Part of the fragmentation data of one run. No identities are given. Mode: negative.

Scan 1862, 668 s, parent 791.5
126.9;241|311.3;174|746.5;263|789.7;137|791.5;1000

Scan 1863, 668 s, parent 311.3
203.1;7|311.3;1000

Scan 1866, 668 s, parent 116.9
100.9;411|116.9;1000

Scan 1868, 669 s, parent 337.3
337.3;1000

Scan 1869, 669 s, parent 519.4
473.4;1000|474.4;323|475.4;99

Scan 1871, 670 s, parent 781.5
249.2;777|250.2;165|251.2;98|252.2;71|253.2;1000|254.2;176|449.3;64|485.3;83|489.3;167|490.3;73

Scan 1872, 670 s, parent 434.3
139.0;140|312.3;276|337.3;173|337.3;1000|338.3;193

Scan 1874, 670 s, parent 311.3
311.3;1000

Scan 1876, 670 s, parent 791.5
116.9;168|126.9;120|746.5;165|791.5;193|791.5;1000

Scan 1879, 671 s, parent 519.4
473.4;1000|474.4;289|475.4;44|483.4;62

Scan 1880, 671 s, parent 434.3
139.0;414|312.3;320|313.3;344|337.3;789|338.3;1000|339.3;352

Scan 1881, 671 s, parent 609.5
116.9;152|305.2;173|370.3;134|531.4;144|533.4;625|609.5;1000

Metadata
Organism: Asparagopsis taxiformis
Mass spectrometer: Bruker timsTOF
Run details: material: gametophyte thalli; sampling year: 2021; time: Winter; site: Bat galim; sample source: sample
Data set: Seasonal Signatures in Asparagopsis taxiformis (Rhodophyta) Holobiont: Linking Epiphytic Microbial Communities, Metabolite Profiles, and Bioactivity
